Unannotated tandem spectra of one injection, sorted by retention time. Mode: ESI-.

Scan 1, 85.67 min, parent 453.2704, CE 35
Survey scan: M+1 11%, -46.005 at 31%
# TOP
407.351
# LOW
175.060 255.291 256.293 435.065

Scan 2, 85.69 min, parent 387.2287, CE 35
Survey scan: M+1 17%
# TOP
341.115
# HIGH
371.264
# MID
369.415
# LOW
134.883 174.909 269.006 299.240 325.231 331.351 332.966 341.722 343.333 351.036 355.439 359.174 367.200 372.438

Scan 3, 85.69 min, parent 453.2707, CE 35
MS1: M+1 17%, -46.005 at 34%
# TOP
407.415
# LOW
175.089 255.306 435.271

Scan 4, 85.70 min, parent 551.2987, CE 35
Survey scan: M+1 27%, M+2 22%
# TOP
221.783
# HIGH
401.106 456.314 492.419 504.334 506.150 507.357 508.228 534.265 535.030
# MID
204.019 295.159 421.261 434.092 435.286 464.274 479.200 514.404 515.936 533.607 535.869
# LOW
366.337 391.226

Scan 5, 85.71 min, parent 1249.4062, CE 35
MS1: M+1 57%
# TOP
1129.214
# HIGH
625.138 817.312 937.330
# MID
503.378 786.883 1111.664
# LOW
593.241 595.257 600.278 614.890 639.064 667.546 759.478 785.203 787.539 799.265 815.137 829.020 863.673 916.229 923.358 933.630 946.753 1084.662 1110.376 1160.810 1230.613

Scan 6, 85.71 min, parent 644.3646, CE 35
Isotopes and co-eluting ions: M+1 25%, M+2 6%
# TOP
581.029
# HIGH
599.288 601.460 609.274 627.343
# MID
415.340 419.192 450.326 457.429 487.259 545.087 614.884 615.548
# LOW
311.342 313.185 315.120 323.349 401.179 413.112 455.538 538.224 541.092 547.509 571.118 584.093 617.227 625.342 628.050

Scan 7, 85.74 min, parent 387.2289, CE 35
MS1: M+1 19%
# TOP
341.242
# HIGH
371.306
# MID
369.294
# LOW
143.144 193.039 249.120 312.947 316.380 324.953 327.151 339.316 343.230 344.155 356.346 359.082

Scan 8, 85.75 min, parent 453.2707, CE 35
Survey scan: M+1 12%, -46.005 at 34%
# TOP
407.410
# LOW
174.910 201.014 255.244 256.271 355.405 435.158

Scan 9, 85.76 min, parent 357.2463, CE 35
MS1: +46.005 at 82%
# TOP
339.256
# MID
323.332 341.382
# LOW
128.094 155.017 157.163 187.099 199.219 201.183 215.153 229.183 231.230 243.185 255.201 257.229 271.260 283.246 285.127 287.215 299.332 313.362 327.176 329.309 340.337 342.250

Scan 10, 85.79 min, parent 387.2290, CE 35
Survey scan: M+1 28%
# TOP
341.133
# HIGH
371.415
# MID
369.233
# LOW
299.165 325.327 341.966 343.194 344.010 357.352 372.287

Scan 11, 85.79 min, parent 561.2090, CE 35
# TOP
279.336 515.163
# LOW
253.149

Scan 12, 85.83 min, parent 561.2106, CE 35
# TOP
515.189
# HIGH
279.344
# LOW
253.095 311.956 345.291 459.810 481.501 543.565 545.783

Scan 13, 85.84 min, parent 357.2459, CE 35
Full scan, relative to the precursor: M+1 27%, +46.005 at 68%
# TOP
339.243
# MID
341.326
# LOW
170.908 185.118 187.068 199.135 213.155 215.053 229.201 243.228 257.153 269.202 273.174 285.217 295.294 297.250 299.328 301.295 310.731 311.371 313.382 314.386 315.195 321.051 327.172 342.194

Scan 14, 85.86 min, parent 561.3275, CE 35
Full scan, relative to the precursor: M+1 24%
# TOP
269.114
# HIGH
279.244 516.237
# MID
431.278 515.557
# LOW
235.164 253.269 254.158 267.987 293.178 311.034 343.285 379.084 407.479 413.391 437.307 473.253 488.654 498.248 510.197 524.239

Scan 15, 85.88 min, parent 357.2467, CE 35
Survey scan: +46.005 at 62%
# TOP
339.276
# MID
323.365 341.364
# LOW
173.185 183.059 185.105 187.089 199.249 201.201 213.231 215.130 227.156 229.210 231.103 241.225 243.290 245.050 257.221 259.291 269.322 271.276 285.216 287.283 297.252 299.323 311.256 329.331 340.347

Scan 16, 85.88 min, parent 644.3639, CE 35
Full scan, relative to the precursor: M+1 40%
# TOP
570.802 608.370
# HIGH
314.190 480.149 598.209 601.130 625.529
# MID
329.158 373.085 374.342 478.084 494.215 508.082 517.286 525.227 548.376 552.176 560.562 586.022 598.832 600.188 606.080 621.298 623.249 626.216 627.642
# LOW
452.542 572.881

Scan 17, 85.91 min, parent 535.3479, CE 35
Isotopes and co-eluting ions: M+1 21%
# TOP
489.280
# HIGH
491.370
# MID
286.990 291.189 337.316 497.582 499.432 517.258
# LOW
243.063 279.209 280.333 281.274 289.357 301.166 310.250 325.276 389.372 393.098 399.211 407.225 408.289 415.245 434.354 466.981 485.498 492.032 508.273 515.384

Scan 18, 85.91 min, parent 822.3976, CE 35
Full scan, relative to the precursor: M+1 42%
# TOP
778.347 804.360
# HIGH
744.436
# MID
600.311 624.355 643.601 660.458 669.490 678.539 682.413 700.812 708.182 726.661 760.152 770.465 776.409 786.567 803.661
# LOW
494.552 516.721 534.659 543.591 546.636 551.244 602.616 618.472 763.833 808.406

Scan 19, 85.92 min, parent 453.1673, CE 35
# TOP
407.354
# MID
175.033
# LOW
273.205 313.243 329.277 355.433 373.380 417.159 435.136

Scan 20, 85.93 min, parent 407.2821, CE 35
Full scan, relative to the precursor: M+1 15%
# TOP
389.367
# LOW
325.327 329.305 343.277 361.113

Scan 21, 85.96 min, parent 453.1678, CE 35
# TOP
407.427
# MID
175.036
# LOW
256.224 273.199 313.361 355.302 373.332 399.293 409.184 434.474 435.169

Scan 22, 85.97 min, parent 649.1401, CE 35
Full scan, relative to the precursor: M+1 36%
# TOP
605.281
# MID
365.197 603.397 612.630 630.744 631.361
# LOW
323.335 361.144 364.328 395.858 429.124 440.447 450.487 451.327 472.151 485.185 531.396 538.314 549.161 553.518 565.400 594.484 606.396 610.226 611.310 613.442 618.635 629.961

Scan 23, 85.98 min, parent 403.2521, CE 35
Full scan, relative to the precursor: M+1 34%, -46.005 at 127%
# TOP
339.335 357.116 385.290
# HIGH
359.327
# MID
291.351 315.354 319.371 343.268 366.868 388.316
# LOW
158.868 178.040 193.127 219.160 233.059 241.271 247.243 259.286 273.031 287.129 289.208 321.796 340.880 369.353 374.456 385.989

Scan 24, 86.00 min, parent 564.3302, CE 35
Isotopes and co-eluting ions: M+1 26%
# TOP
504.333
# LOW
255.979 269.154 270.059 279.273 409.376 431.096 432.321 505.399

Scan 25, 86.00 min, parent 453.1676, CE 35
# TOP
407.343
# MID
174.997 255.292
# LOW
273.213 313.262 329.385 339.307 355.202 357.150 373.252 406.123 408.422 409.448 417.398 434.395 435.282

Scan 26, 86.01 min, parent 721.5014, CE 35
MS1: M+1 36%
# TOP
255.311
# MID
391.183 409.389 465.392 677.644
# LOW
294.150 309.339 333.039 345.208 428.483 482.854 483.542 485.447 519.328 520.551 541.510 567.153 574.758 575.457 629.370 653.183 661.718 670.464 675.244 689.199 694.112 703.408 704.519

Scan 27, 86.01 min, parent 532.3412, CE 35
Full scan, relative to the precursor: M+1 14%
# TOP
279.275
# MID
496.385
# LOW
239.227 258.063 270.237 359.414 360.279 383.292 443.234 460.212 467.381 469.865 472.983 486.157 488.039 494.379 497.348 514.273 515.443

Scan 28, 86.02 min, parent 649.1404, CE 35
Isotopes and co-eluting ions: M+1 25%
# TOP
605.297
# MID
485.512 522.771 587.315 631.383
# LOW
201.252 286.140 288.817 401.474 457.330 502.300 503.310 505.268 519.464 532.177 549.615 564.586 580.969 601.015 602.912 603.544 612.297 613.659 620.960 625.684 630.483 641.276 647.068

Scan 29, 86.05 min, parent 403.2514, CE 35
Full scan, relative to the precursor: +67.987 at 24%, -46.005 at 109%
# TOP
357.267 385.190
# HIGH
339.238
# MID
371.148 387.082 387.803
# LOW
148.837 151.044 153.119 173.067 190.878 193.187 211.060 224.913 235.062 246.201 259.302 303.235 316.830 326.164 335.011 343.290 350.101 359.173 360.064 367.148 369.297 384.269

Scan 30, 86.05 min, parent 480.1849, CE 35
# TOP
433.507 461.734
# HIGH
282.350 417.418 435.396
# MID
169.159 209.156 253.241 255.257 313.197 373.984 393.071 396.362 446.091 463.321 476.205
# LOW
153.069 219.119 227.197 254.121 281.122 293.348 357.408 360.439 361.274 405.147 412.375 444.037

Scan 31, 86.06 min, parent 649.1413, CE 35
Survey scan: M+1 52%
# TOP
605.153
# HIGH
602.931
# MID
581.476
# LOW
194.178 290.182 305.337 325.079 332.946 410.222 453.036 505.368 508.320 521.107 529.605 539.154 573.564 575.443 587.633 591.711 592.800 593.674 599.005 603.643 606.275 613.319 630.496 634.212 641.163

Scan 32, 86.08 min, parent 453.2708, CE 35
# TOP
407.345
# MID
174.984
# LOW
255.259 256.269 313.297 329.200 355.309 357.177 373.254 435.315

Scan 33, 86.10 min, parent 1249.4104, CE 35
# TOP
589.435 893.239 1111.251
# HIGH
921.420 1110.505 1129.530 1133.780
# MID
1083.587 1085.237 1095.436 1189.581 1231.225 1235.181

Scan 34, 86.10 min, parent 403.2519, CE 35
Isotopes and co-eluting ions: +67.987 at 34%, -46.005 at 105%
# TOP
357.195 385.179
# HIGH
339.303
# MID
359.343 367.162 371.350 387.165
# LOW
129.124 149.124 151.014 155.105 163.090 165.082 227.175 234.214 247.127 273.308 288.249 321.376 335.057 341.174 345.881 369.437 373.330 374.992 385.800 389.196 398.283

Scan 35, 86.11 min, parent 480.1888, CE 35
# TOP
433.516
# HIGH
175.045 255.281 281.230 435.281 461.239 462.295 463.101
# MID
289.272 300.255 305.919 338.311 365.240 377.293 437.236 444.415 451.189 457.708
# LOW
230.924 253.099 264.222 311.283 322.132 331.096 351.434 394.336 411.818 417.409

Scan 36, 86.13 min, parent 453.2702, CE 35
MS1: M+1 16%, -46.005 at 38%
# TOP
407.443
# MID
175.035
# LOW
255.298 256.238 273.256 343.225 355.371 373.384 399.060 409.305 435.205

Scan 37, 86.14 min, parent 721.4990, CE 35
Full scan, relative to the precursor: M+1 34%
# TOP
391.374
# HIGH
465.075 483.346 678.409 702.909
# MID
329.197 463.349 527.851 552.015 565.709 609.263 615.126 675.266 699.673 703.753 705.995 719.001
# LOW
299.327 335.358 465.712 507.547 603.560 618.214 645.525 651.193 653.453 685.713 696.819

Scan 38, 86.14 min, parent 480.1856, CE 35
# TOP
281.148
# HIGH
174.974 461.238 462.307 463.491
# MID
266.319 266.937 283.253 301.232 390.459 394.386 414.358 433.415 436.379
# LOW
211.980 224.913 226.052 249.294 263.281 309.990 313.199 334.415 357.137 400.490 409.421 418.691 422.109 447.754

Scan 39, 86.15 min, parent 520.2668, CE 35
# TOP
433.340
# HIGH
501.369
# MID
474.345 484.373 502.484 503.466
# LOW
152.898 205.154 217.860 254.858 264.944 307.320 350.160 374.409 394.242 407.082 435.402 448.137 455.190 464.696 467.924 475.965 477.805 482.266 488.486 504.850 505.585 513.474

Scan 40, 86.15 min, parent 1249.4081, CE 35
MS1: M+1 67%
# TOP
1185.419
# HIGH
704.622 816.160 937.827 1057.432 1110.441 1111.396 1129.625 1172.052
# MID
1012.535 1047.371 1220.135 1230.660 1233.438
# LOW
925.431 1067.370

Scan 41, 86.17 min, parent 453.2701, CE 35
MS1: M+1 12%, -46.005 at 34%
# TOP
407.332
# LOW
174.920 435.078

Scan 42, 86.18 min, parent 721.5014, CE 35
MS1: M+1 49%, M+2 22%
# TOP
255.309
# HIGH
391.329 465.433
# MID
416.360 483.427 675.283
# LOW
229.889 396.811 437.268 438.943 442.359 480.430 524.226 533.346 534.953 548.960 565.350 602.875 605.960 611.944 620.179 623.587 647.122 653.860 659.930 678.650 704.349 707.310

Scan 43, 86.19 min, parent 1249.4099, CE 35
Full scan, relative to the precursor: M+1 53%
# TOP
1188.963
# HIGH
625.125 888.474 1111.615 1118.769 1129.405 1247.575
# MID
485.327 1038.296 1085.771 1110.597 1128.048
# LOW
935.403 1182.443

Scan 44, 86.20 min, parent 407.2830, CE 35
# TOP
389.388
# LOW
311.027 325.312 329.399 343.350 361.171

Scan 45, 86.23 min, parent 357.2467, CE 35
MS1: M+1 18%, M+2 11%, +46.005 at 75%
# TOP
339.313
# MID
285.320
# LOW
150.083 157.049 173.133 187.109 199.150 201.180 203.031 213.242 215.102 229.215 230.979 243.191 245.131 255.148 257.065 271.252 273.140 287.332 297.295 299.237 311.083 313.354 323.238 329.039 341.387

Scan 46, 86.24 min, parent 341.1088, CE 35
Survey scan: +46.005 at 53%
# TOP
323.311
# HIGH
179.067 297.232 322.671
# MID
143.000 313.292 325.281
# LOW
100.885 112.955 131.115 146.082 152.941 157.932 160.995 183.078 187.917 189.038 208.223 209.195 242.011 243.276 261.153 267.184 273.097 283.172 309.266 311.274 324.218

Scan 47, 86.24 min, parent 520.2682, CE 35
# TOP
433.324
# MID
153.011 484.293 501.466 502.534
# LOW
267.057 279.153 283.068 302.229 365.302 376.309 400.106 407.096 442.519 448.444 457.131 466.387 474.195 477.257 483.117 486.439 487.312 498.541 503.534 504.530 505.266 511.467

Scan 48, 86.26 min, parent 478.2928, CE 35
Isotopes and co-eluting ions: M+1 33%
# TOP
461.246
# HIGH
196.040 214.224 432.383 459.668 460.413
# MID
152.936 226.101 234.061 252.963 279.930 293.045 434.368 435.098 462.905
# LOW
223.186 224.993 266.979 319.173 323.367 349.300 350.219 359.361 390.231 394.093 437.360 448.763 462.014

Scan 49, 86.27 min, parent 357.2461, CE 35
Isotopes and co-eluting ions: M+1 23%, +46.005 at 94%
# TOP
339.284
# MID
323.357 341.276
# LOW
169.165 171.190 185.085 194.088 199.188 201.203 213.245 215.043 229.119 241.266 243.080 245.156 257.281 269.331 285.248 287.125 295.305 297.310 299.341 311.151 312.377 313.317 315.332 339.980 342.077

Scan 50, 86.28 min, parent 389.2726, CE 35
# TOP
371.320
# MID
372.268 373.306
# LOW
119.050 145.080 157.165 203.114 289.255 315.154 343.249 344.978 357.282

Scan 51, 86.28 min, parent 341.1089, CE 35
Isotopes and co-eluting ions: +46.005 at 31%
# TOP
323.313
# HIGH
178.991 325.311
# MID
142.939 160.953 267.194 297.117 322.212
# LOW
107.068 112.940 119.025 130.939 148.901 183.048 186.857 188.971 207.206 208.976 239.166 242.991 257.094 261.273 285.149 295.195 305.329 313.285 324.236 326.045

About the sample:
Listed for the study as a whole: Petroselinum crispum, blank sample
Mass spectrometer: LTQ-FT (Thermo Fisher Scientific)
This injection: organism: Petroselinum crispum; treatment: cultivation shelf grown; tissue: root; cultivar: Paramount
Data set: LC-MS analysis of parsley
